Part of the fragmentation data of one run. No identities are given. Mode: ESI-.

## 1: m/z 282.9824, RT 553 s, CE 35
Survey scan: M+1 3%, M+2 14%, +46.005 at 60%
#m/z (Th);abundance
61.988;47
68.996;100
69.969;11
75.991;11
91.909;10
111.016;10
112.985;68
113.138;11
146.965;19
166.992;12
203.863;12
234.011;12
238.227;11
262.995;16
272.927;11

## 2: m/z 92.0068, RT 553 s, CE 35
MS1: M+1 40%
#m/z (Th);abundance
50.183;84
59.484;92
59.497;86
84.267;86
87.810;100

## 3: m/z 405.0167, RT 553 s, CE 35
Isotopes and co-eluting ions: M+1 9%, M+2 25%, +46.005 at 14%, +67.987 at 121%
#m/z (Th);abundance
61.988;31
68.995;8
71.883;9
92.995;18
112.939;8
112.985;13
120.959;8
133.861;8
204.989;19
228.991;8
232.984;17
240.989;93
254.986;81
256.984;8
260.996;100
274.993;9
276.990;9
278.987;13
281.002;75
284.979;10
296.997;12
298.976;10
301.008;27
318.983;13
320.978;12
321.015;10
324.993;9
402.967;9

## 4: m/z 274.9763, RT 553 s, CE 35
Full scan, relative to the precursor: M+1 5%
#m/z (Th);abundance
51.984;6
68.021;5
68.995;16
72.950;5
91.103;5
92.995;100
108.990;8
115.047;6
130.992;36
142.992;6
158.987;62
174.983;6
208.983;12
274.976;43

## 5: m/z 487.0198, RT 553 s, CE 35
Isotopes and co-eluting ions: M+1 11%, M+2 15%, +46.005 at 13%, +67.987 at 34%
#m/z (Th);abundance
61.988;16
105.936;4
146.966;8
199.981;4
252.990;10
266.986;13
272.996;10
290.986;7
293.003;5
302.986;93
316.983;19
318.981;7
322.992;100
323.014;6
338.987;5
341.004;5
342.999;59
363.005;35
366.982;7
382.974;5
383.012;9
383.846;4
386.987;8
406.996;5
427.000;4
450.124;4

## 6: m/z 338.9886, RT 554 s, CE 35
#m/z (Th);abundance
68.995;11
69.003;10
92.995;26
108.990;13
110.046;10
116.995;17
154.992;14
156.999;13
166.992;15
183.012;100
184.020;16
202.993;13
204.989;33
214.994;16
218.987;10
232.984;33
238.994;13
254.987;60
270.982;29
278.987;46
298.976;19
298.992;21

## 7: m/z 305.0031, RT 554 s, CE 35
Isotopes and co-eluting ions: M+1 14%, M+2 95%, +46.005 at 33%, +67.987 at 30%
#m/z (Th);abundance
61.988;25
115.846;17
116.996;22
140.994;20
142.992;20
154.992;69
170.987;28
174.956;31
178.992;80
216.989;73
220.984;37
240.991;44
244.985;100
244.999;20
264.077;20
264.991;64
279.284;19
282.955;19
284.997;26
295.093;21
305.003;24

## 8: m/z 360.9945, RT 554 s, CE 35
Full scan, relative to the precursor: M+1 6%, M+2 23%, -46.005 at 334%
#m/z (Th);abundance
61.913;3
68.995;69
72.060;3
89.024;11
92.995;39
94.995;9
112.985;100
130.992;34
144.991;4
157.011;4
158.987;51
174.982;5
180.989;24
192.989;5
194.987;5
204.990;4
208.984;11
230.987;4
252.989;5
254.986;8
274.976;94
280.985;8
283.976;4
292.984;3
296.978;6
300.990;6
306.272;4
320.978;5

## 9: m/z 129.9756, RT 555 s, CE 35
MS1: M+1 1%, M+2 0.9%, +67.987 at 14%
#m/z (Th);abundance
61.988;100

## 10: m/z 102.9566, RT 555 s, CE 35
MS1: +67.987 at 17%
#m/z (Th);abundance
54.082;93
57.053;83
64.913;100
71.732;83
77.611;99

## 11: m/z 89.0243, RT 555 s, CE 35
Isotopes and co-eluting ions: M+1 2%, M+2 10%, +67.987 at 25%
#m/z (Th);abundance
50.235;17
53.620;16
56.781;13
66.500;15
74.136;14
75.365;16
89.024;100

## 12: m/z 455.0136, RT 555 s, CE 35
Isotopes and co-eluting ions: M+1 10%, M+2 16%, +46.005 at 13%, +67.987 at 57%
#m/z (Th);abundance
51.018;4
61.988;13
62.042;4
68.995;5
85.974;4
112.985;11
131.952;4
170.987;4
192.989;5
240.989;19
242.988;5
260.996;5
281.002;7
281.949;4
288.991;8
290.986;100
291.989;5
304.983;16
308.996;5
310.992;70
322.993;4
330.999;53
351.005;15
354.982;7
374.987;7

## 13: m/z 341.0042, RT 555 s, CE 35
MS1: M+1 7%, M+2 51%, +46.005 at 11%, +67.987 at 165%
#m/z (Th);abundance
61.988;19
68.995;15
92.995;17
115.074;8
142.993;10
154.993;15
166.992;9
186.041;8
192.989;20
204.989;12
205.086;9
206.095;9
216.989;100
218.926;11
229.085;27
230.987;15
236.996;65
254.986;37
260.980;9
273.074;30
280.985;11
297.070;14
300.990;10
311.814;8
320.978;12

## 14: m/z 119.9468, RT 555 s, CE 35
#m/z (Th);abundance
52.896;5
61.988;100
76.052;5
79.996;5
92.100;5

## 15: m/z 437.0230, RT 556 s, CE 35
#m/z (Th);abundance
61.988;34
94.995;10
112.985;19
146.961;12
154.992;11
164.927;37
174.956;22
192.989;12
216.989;33
232.915;14
252.990;53
266.986;100
268.985;12
272.996;87
282.981;18
286.993;25
290.986;10
293.002;76
304.982;14
313.008;36
316.985;12
328.982;12
332.978;35
333.015;12
336.992;16
352.984;18
372.989;11
396.990;12

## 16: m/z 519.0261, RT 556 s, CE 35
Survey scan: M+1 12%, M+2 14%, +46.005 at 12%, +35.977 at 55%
#m/z (Th);abundance
61.988;15
142.835;6
202.235;5
228.989;8
264.989;8
266.987;11
278.986;10
284.995;8
305.002;16
314.986;100
325.185;6
328.983;30
332.996;7
334.972;10
334.992;77
355.000;68
375.005;48
394.975;11
395.011;20
414.981;8
415.017;8
446.520;7

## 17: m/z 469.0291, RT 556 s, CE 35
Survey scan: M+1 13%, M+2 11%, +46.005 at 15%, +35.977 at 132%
#m/z (Th);abundance
61.988;47
112.985;21
129.975;57
149.969;9
149.982;11
149.989;12
150.002;8
150.022;8
197.963;11
216.989;9
228.989;9
256.984;12
264.989;64
266.986;21
278.986;44
284.995;100
294.980;8
298.993;23
302.988;9
305.002;97
316.983;30
325.009;52
344.977;40
345.015;36
348.993;9
350.246;9
364.985;25
365.021;14

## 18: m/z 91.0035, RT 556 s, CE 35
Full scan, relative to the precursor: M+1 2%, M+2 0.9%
#m/z (Th);abundance
53.122;100
53.848;70
61.781;73
63.655;73
68.437;80
71.277;74
72.443;77
73.663;68
84.174;73

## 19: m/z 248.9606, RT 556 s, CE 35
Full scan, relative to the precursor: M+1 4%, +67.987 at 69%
#m/z (Th);abundance
52.940;2
92.920;6
112.985;100
120.986;2
136.910;8
141.910;2
230.922;2

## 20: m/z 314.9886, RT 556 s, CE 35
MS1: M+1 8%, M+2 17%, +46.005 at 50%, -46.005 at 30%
#m/z (Th);abundance
52.056;9
68.995;100
112.985;86
231.005;10
234.981;10

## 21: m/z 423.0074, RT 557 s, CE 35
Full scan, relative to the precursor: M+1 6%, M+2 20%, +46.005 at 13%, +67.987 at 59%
#m/z (Th);abundance
54.930;4
61.988;11
86.100;3
92.995;5
150.947;4
179.149;4
210.132;4
228.989;11
242.986;4
248.996;9
252.219;5
256.985;7
266.987;5
270.982;4
276.990;5
278.986;100
279.989;4
292.983;12
294.981;8
296.997;5
298.992;73
299.996;4
317.002;4
318.999;41
320.002;5
322.976;6
339.005;10
342.981;4

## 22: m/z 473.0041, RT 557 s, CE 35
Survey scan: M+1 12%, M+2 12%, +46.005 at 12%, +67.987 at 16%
#m/z (Th);abundance
55.050;2
61.988;4
189.035;3
204.990;4
216.989;4
278.986;8
298.993;7
306.981;5
316.984;3
328.983;100
344.978;3
348.989;54
349.993;3
352.983;3
368.995;24
389.002;4
392.977;6
413.715;3
432.991;3

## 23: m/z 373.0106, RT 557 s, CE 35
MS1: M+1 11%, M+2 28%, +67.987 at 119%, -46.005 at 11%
#m/z (Th);abundance
61.988;17
92.995;13
93.003;6
119.045;6
130.992;8
142.992;7
146.961;9
149.977;6
149.984;7
149.998;10
150.019;7
174.956;10
178.992;12
192.989;11
198.999;11
216.989;17
228.989;100
242.986;45
244.984;8
248.995;76
266.986;26
269.002;42
289.009;10
292.984;9
304.982;7
312.991;8
332.977;16
332.998;8

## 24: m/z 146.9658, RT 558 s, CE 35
#m/z (Th);abundance
61.988;100

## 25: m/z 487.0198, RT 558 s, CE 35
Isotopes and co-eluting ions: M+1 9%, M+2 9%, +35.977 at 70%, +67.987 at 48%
#m/z (Th);abundance
59.079;3
61.988;13
90.102;3
112.985;4
146.966;8
217.805;4
252.989;7
254.987;5
266.986;14
272.996;3
290.986;4
293.002;6
300.991;6
302.986;82
316.983;19
318.982;4
322.992;100
338.987;4
340.983;4
342.999;52
363.005;38
364.011;4
366.981;4
382.974;4
383.013;7
386.987;5
406.235;6
407.239;8

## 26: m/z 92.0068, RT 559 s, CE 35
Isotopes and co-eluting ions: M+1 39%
#m/z (Th);abundance
60.928;94
61.017;100
63.076;94
68.088;98

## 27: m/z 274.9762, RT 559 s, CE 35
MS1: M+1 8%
#m/z (Th);abundance
54.079;28
59.981;29
61.988;36
82.028;33
92.995;100
130.992;86
158.987;73
163.929;33
187.101;29
274.977;44

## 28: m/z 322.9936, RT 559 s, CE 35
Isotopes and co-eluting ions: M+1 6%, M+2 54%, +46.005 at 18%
#m/z (Th);abundance
61.988;43
68.995;25
80.095;11
92.995;25
100.030;9
104.917;9
112.011;8
112.985;23
119.947;35
121.902;11
129.976;12
130.992;17
154.992;31
178.993;28
192.989;21
198.998;32
214.078;9
216.989;66
219.004;28
238.195;9
254.986;31
282.981;100
302.988;29

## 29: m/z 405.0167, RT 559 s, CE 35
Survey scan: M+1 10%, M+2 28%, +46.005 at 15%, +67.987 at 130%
#m/z (Th);abundance
61.988;34
92.879;8
92.996;12
98.954;8
112.985;10
162.055;8
190.993;9
204.989;20
216.989;12
238.994;17
240.990;77
254.986;100
260.995;82
270.981;13
275.695;8
275.850;10
278.987;17
279.006;10
281.002;78
284.980;12
296.997;11
301.007;26
304.986;15
318.983;21
320.978;27
321.014;11
374.025;10

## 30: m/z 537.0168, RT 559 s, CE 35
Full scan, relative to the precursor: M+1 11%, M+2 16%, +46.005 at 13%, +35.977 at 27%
#m/z (Th);abundance
61.988;17
71.069;3
81.093;3
82.115;4
83.085;3
100.932;4
112.985;11
129.976;23
258.164;4
265.951;5
266.986;5
302.986;17
322.993;10
342.998;7
352.983;100
353.007;7
366.980;7
372.989;63
392.995;44
413.002;26
433.007;6
442.676;4

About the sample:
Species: Vibrio cholerae
Mass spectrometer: Thermo Fusion Orbitrap
Sample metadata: material: bacterial cells; strain: N16961 background; genotype: wild type; method: rp neg; sample source: Bacterial origin
Data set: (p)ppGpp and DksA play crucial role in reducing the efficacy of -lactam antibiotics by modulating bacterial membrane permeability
